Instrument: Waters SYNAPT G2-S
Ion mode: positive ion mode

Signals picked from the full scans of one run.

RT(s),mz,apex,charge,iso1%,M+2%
71,121.066,2.8e3,-,-,-
71,261.094,2.8e3,-,-,-
71,198.075,2.2e3,-,-,-
71,184.097,2.0e3,-,-,-
71,310.101,1.8e3,-,-,-
71,163.087,1.4e3,-,-,-
71,194.118,1.4e3,-,-,-
71,339.093,9.1e2,-,-,-
71,301.089,6.7e2,-,-,-
71,232.986,5.9e2,-,-,-
71,276.181,5.4e2,-,-,-
71,288.089,5.3e2,-,-,-
71,472.181,3.9e2,-,-,-
74,341.048,3.0e3,-,-,-
74,164.108,2.7e3,-,-,-
74,253.117,2.7e3,-,-,-
74,100.076,2.6e3,-,-,-
74,181.098,2.6e3,-,-,-
74,288.122,2.5e3,-,-,-
74,149.023,2.4e3,-,-,-
74,156.139,2.2e3,-,-,-
74,267.078,1.8e3,-,-,-
74,143.034,1.7e3,-,-,-
74,222.038,1.6e3,-,-,-
74,289.089,1.6e3,-,-,-
74,150.055,1.6e3,-,-,-
74,167.032,1.4e3,-,-,-
74,167.082,1.3e3,-,-,-
74,213.088,1.2e3,-,-,-
74,199.083,1.2e3,-,-,-
74,395.082,7.1e2,-,-,-
74,193.931,5.4e2,-,-,-
74,321.081,4.4e2,-,-,-
79,326.087,3.0e3,-,-,-
79,136.932,2.9e3,-,-,-
79,185.092,1.6e3,-,-,-
79,196.059,1.6e3,-,-,-
79,300.051,9.7e2,-,-,-
79,253.076,9.2e2,-,-,-
79,201.124,6.1e2,-,-,-
83,180.981,2.0e3,-,-,-
83,166.123,1.5e3,-,-,-
83,164.929,8.4e2,-,-,-
83,406.095,7.9e2,-,-,-
83,191.941,7.0e2,-,-,-
87,140.083,2.3e3,-,-,-
87,145.050,2.2e3,-,-,-
87,152.058,1.8e3,-,-,-
87,205.053,1.8e3,-,-,-
87,187.058,1.8e3,-,-,-
87,108.045,1.7e3,-,-,-
87,103.055,1.6e3,-,-,-
87,139.989,7.9e2,-,-,-
87,153.912,5.3e2,-,-,-
87,130.967,5.0e2,-,-,-
87,143.002,4.9e2,-,-,-
87,209.040,4.6e2,-,-,-
87,287.021,4.1e2,-,-,-
87,204.033,3.1e2,-,-,-
91,132.045,2.8e3,-,-,-
91,273.094,1.4e3,-,-,-
91,190.933,1.2e3,-,-,-
91,181.060,9.5e2,-,-,-
91,268.911,9.5e2,-,-,-
91,112.957,6.9e2,-,-,-
91,136.049,5.6e2,-,-,-
91,208.944,5.3e2,-,-,-
91,167.918,3.9e2,-,-,-
94,279.094,2.6e3,-,-,-
94,195.912,1.3e3,-,-,-
94,126.972,5.9e2,-,-,-
99,139.051,3.0e3,-,-,-
99,137.988,1.5e3,-,-,-
102,242.047,2.8e3,-,-,-
102,161.072,2.2e3,-,-,-
107,169.098,3.3e3,-,-,-
107,303.072,2.7e3,-,-,-
107,241.069,2.2e3,-,-,-
107,226.070,2.1e3,-,-,-
107,240.102,1.7e3,-,-,-
107,201.075,1.6e3,-,-,-
107,230.139,1.5e3,-,-,-
111,100.076,2.8e3,-,-,-
111,222.113,2.8e3,-,-,-
111,238.071,2.5e3,-,-,-
111,288.124,2.5e3,-,-,-
111,135.044,2.1e3,-,-,-
111,183.065,2.0e3,-,-,-
111,210.075,1.8e3,-,-,-
111,126.055,1.7e3,-,-,-
111,162.092,1.6e3,-,-,-
116,152.108,3.5e3,-,-,-
116,178.087,3.3e3,-,-,-
116,222.076,3.2e3,-,-,-
116,150.056,3.1e3,-,-,-
116,177.103,3.0e3,-,-,-
116,413.106,2.9e3,-,-,-
116,307.166,2.9e3,-,-,-
116,369.081,2.7e3,-,-,-
116,230.080,2.7e3,-,-,-
